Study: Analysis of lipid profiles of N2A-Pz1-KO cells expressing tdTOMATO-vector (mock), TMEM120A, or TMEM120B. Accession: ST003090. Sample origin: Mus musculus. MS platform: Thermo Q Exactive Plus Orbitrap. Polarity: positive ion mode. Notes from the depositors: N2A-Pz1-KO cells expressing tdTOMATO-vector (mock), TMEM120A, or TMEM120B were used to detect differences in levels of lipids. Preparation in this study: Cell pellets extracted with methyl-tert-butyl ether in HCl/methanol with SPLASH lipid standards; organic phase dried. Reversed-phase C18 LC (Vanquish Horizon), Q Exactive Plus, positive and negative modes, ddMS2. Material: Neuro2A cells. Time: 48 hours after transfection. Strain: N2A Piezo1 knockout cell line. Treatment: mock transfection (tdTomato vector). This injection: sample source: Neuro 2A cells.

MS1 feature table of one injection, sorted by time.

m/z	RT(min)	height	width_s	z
512.409	11.54	9.3e4	12	1
584.368	11.56	1.1e5	12	1
538.423	11.57	2.9e5	12	1
677.895	11.57	1.0e5	16	-
367.320	11.57	9.9e4	12	-
684.561	11.58	5.5e5	11	1
562.386	11.59	5.1e5	13	1
353.302	11.59	2.4e5	11	-
469.365	11.59	1.7e5	9	1
415.356	11.59	1.4e5	11	-
778.558	11.59	1.4e5	17	-
358.331	11.59	1.4e5	27	-
381.347	11.59	1.1e5	10	-
414.357	11.59	7.9e4	15	-
489.514	11.59	7.8e4	11	-
351.286	11.59	5.2e5	10	1
464.409	11.59	1.7e5	11	1
342.336	11.59	1.5e5	14	1
950.634	11.59	1.1e5	9	1
355.299	11.60	2.9e5	11	-
746.532	11.60	1.6e5	11	-
393.345	11.60	1.2e5	9	-
335.303	11.60	1.1e5	9	-
408.316	11.60	8.1e4	12	-
402.357	11.61	4.7e5	13	1
374.305	11.61	2.0e5	11	1
776.296	11.62	4.0e5	14	-
313.321	11.62	3.3e5	9	1
385.331	11.62	2.5e5	14	-
331.320	11.62	2.3e5	10	1
348.347	11.62	2.0e5	11	-
334.274	11.62	2.0e5	10	-
466.425	11.62	1.1e5	9	-
311.294	11.63	5.9e5	11	1
371.363	11.63	3.7e5	11	1
494.360	11.63	8.9e4	13	-
356.302	11.63	7.9e4	11	-
363.286	11.64	2.0e5	16	-
409.230	11.64	1.4e5	16	1
462.395	11.65	4.6e5	8	1
407.313	11.65	3.4e5	13	-
356.279	11.65	2.4e5	11	1
490.426	11.65	1.7e5	10	1
358.307	11.65	1.3e5	10	-
534.488	11.65	1.1e5	12	-
492.440	11.65	1.0e5	10	1
476.394	11.65	9.0e4	10	-
315.229	11.65	8.1e4	8	-
336.325	11.66	3.9e5	13	-
798.278	11.66	1.5e5	18	1
777.299	11.66	1.3e5	15	-
511.358	11.66	9.0e4	11	-
640.535	11.66	5.9e5	11	1
427.358	11.66	7.7e4	7	-
310.273	11.67	3.0e5	10	1
466.354	11.67	1.7e5	10	-
457.328	11.67	1.1e5	13	-
300.289	11.67	7.5e4	11	-
506.477	11.68	3.5e5	10	1
450.414	11.68	1.6e5	12	1
520.493	11.68	1.5e5	11	1
480.406	11.68	8.3e4	8	-
492.461	11.69	8.5e4	11	1
438.405	11.70	2.6e5	11	-
485.361	11.70	1.2e5	12	-
337.329	11.70	8.6e4	13	-
720.516	11.71	3.6e5	12	1
414.430	11.71	2.9e5	12	1
421.379	11.71	1.9e5	9	-
355.260	11.72	4.1e5	10	1
752.543	11.72	3.3e5	16	1
415.272	11.72	7.6e4	12	-
480.395	11.74	3.2e5	11	1
372.256	11.74	8.7e4	9	-
437.345	11.76	4.0e5	11	1
423.325	11.76	3.0e5	11	1
632.389	11.76	1.9e5	14	-
422.326	11.76	1.6e5	11	-
383.315	11.78	2.2e5	12	-
463.317	11.78	2.0e5	12	1
486.393	11.78	8.7e4	11	-
596.509	11.78	6.5e5	11	1
418.352	11.78	2.4e5	12	-
465.376	11.78	2.2e5	11	-
450.357	11.78	1.4e5	11	1
327.336	11.78	9.1e4	11	-
383.363	11.79	8.2e4	10	-
758.493	11.80	6.2e5	12	1
445.407	11.80	1.1e5	12	-
423.307	11.81	2.0e5	13	1
430.388	11.81	1.0e5	14	1
548.451	11.81	1.0e5	11	1
430.352	11.82	4.8e5	10	1
374.362	11.83	8.4e4	16	1
435.308	11.85	3.5e5	10	1
324.261	11.85	1.0e5	11	-
618.412	11.85	8.8e4	11	1
399.430	11.85	8.0e4	19	-
364.232	11.86	7.4e4	75	-
468.440	11.88	6.7e5	13	-
323.258	11.88	4.6e5	11	-
444.404	11.88	3.6e5	12	-
320.292	11.88	2.9e5	10	-
343.368	11.88	9.4e4	11	-
476.409	11.88	8.8e4	10	1
552.483	11.89	6.0e5	11	-
669.897	11.91	2.2e5	10	2
469.444	11.91	2.2e5	13	1
700.884	11.91	6.1e5	8	2
711.875	11.91	3.1e5	7	2
553.486	11.92	1.8e5	12	-
862.388	11.92	1.1e5	22	-
581.436	11.93	2.3e5	11	1
602.415	11.93	1.4e5	10	1
442.472	11.94	2.8e5	11	1
701.888	11.94	1.9e5	8	1
342.355	11.94	1.9e5	10	-
582.545	11.94	1.7e5	12	1
356.352	11.94	8.3e4	60	-
610.443	11.94	8.2e4	10	1
428.457	11.95	3.7e5	11	1
784.509	11.95	3.4e5	11	1
612.555	11.96	1.4e5	11	-
548.467	11.96	1.1e5	10	1
353.242	11.96	7.8e4	11	-
365.339	11.97	7.8e4	13	-
580.433	11.98	6.8e5	12	-
369.335	11.98	1.6e5	13	-
462.414	11.98	1.1e5	20	-
327.289	11.98	8.4e4	13	-
477.393	11.98	7.7e4	10	-
351.325	11.98	1.8e5	10	-
628.430	11.98	1.8e5	16	1
588.354	11.99	6.1e5	9	2
862.624	11.99	4.8e5	9	1
435.387	11.99	1.6e5	11	-
578.868	11.99	1.2e5	9	-
700.571	11.99	1.0e5	10	1
358.310	11.99	8.2e4	27	-
508.457	12.00	5.0e5	11	-
439.339	12.00	3.9e5	12	1
579.349	12.00	8.5e4	7	2
650.474	12.01	3.1e5	12	1
1175.701	12.01	2.3e5	10	1
599.345	12.01	2.0e5	10	2
365.244	12.01	1.4e5	10	1
792.574	12.01	1.2e5	15	-
376.320	12.02	1.1e5	11	-
388.320	12.02	8.6e4	9	-
348.325	12.03	4.4e5	10	1
861.384	12.03	2.6e5	24	-
383.291	12.03	1.9e5	10	1
509.460	12.03	1.8e5	10	1
411.324	12.03	1.5e5	9	1
552.196	12.03	1.0e5	13	-
343.263	12.03	9.2e4	9	-
406.369	12.03	8.5e4	8	-
711.646	12.04	3.9e5	8	1
578.366	12.04	3.1e5	10	-
381.336	12.04	1.4e5	12	1
327.325	12.04	1.2e5	10	1
525.535	12.04	1.1e5	15	-
353.281	12.04	8.0e4	9	-
390.393	12.04	6.8e5	10	1
434.383	12.04	5.8e5	12	-
538.386	12.04	1.6e5	12	-
875.400	12.04	1.5e5	23	-
405.368	12.04	7.7e4	11	-
376.378	12.05	1.6e5	10	-
357.383	12.05	9.0e4	12	-
607.452	12.06	3.6e5	15	-
691.911	12.06	1.6e5	11	2
721.500	12.06	1.5e5	14	1
576.417	12.06	7.5e4	9	-
326.341	12.07	8.5e4	13	-
750.564	12.08	1.1e5	16	1
370.367	12.09	1.0e5	18	-
319.263	12.10	4.8e5	10	1
580.529	12.10	3.7e5	8	1
594.545	12.10	1.9e5	7	1
429.372	12.10	7.5e4	15	-
673.527	12.11	1.5e5	14	-
538.482	12.11	1.4e5	12	-
534.509	12.11	9.2e4	9	-
311.257	12.12	1.6e5	17	-
874.542	12.12	8.6e4	12	-
574.518	12.12	8.2e4	6	-
548.524	12.12	7.5e4	7	-
464.430	12.13	4.0e5	11	1
494.565	12.13	2.6e5	13	1
704.652	12.13	2.1e5	5	1
425.446	12.14	5.1e5	5	1
597.412	12.14	3.2e5	5	1
439.461	12.14	1.1e5	8	1
791.479	12.14	8.4e4	9	-
592.456	12.15	5.1e5	10	1
398.373	12.15	2.0e5	9	1
411.430	12.16	1.8e5	5	1
397.414	12.16	1.2e5	10	-
564.401	12.17	4.6e5	14	1
